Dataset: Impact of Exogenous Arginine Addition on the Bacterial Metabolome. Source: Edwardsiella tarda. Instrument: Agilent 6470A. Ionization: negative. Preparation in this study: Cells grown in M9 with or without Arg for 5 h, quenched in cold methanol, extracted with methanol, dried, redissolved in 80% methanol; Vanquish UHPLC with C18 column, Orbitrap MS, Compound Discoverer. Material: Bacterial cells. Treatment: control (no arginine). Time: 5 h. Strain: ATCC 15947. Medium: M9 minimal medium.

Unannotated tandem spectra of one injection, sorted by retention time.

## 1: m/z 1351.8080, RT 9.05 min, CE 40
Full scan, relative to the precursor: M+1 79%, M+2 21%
253.2172 18
267.2326 100
268.2361 4
421.2350 12
464.1995 2
464.2774 86
465.2801 4

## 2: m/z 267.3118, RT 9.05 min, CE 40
66.8066 100

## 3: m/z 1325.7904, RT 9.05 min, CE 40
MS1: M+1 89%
98.0086 3
128.1551 2
140.0087 3
224.8197 4
227.2011 11
241.2176 3
267.2327 100
268.2363 3
395.2199 10
464.2770 86
465.2815 4
722.5779 3
1077.2939 3

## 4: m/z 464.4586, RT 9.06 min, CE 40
78.9577 3
214.0477 2
267.2332 100
268.2361 5

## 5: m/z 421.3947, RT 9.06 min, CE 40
78.9577 3
110.9839 3
185.0211 3
253.2173 100
254.2201 5

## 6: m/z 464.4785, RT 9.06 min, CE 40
78.9578 3
214.0479 2
267.2337 100
268.2360 4

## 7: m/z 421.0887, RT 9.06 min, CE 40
78.9578 3
110.9840 3
185.0212 3
253.2173 100
254.2204 2

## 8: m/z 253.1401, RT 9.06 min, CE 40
253.1319 1
253.1680 1
253.2174 100
253.2676 1
253.2820 1

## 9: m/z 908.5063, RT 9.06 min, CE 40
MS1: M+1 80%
78.9578 11
140.0111 2
185.0210 3
214.0475 3
253.2169 60
267.2327 100
268.2368 3
421.2351 18
464.2774 47
465.2852 4
694.3310 2
908.5054 9

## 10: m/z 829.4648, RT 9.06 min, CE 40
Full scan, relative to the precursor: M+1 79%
78.9577 58
82.1035 2
96.9684 6
150.9780 2
152.9947 100
171.0048 3
224.8152 4
253.2168 21
267.2332 2
282.8688 2
287.7108 2
407.2201 59
421.2371 11
675.9585 2
728.1072 2
770.3107 2

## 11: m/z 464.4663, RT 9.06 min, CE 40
78.9578 4
214.0480 2
267.2332 100
268.2360 5

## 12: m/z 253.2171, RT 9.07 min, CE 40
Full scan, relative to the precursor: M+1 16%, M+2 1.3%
221.1628 1
253.2172 100
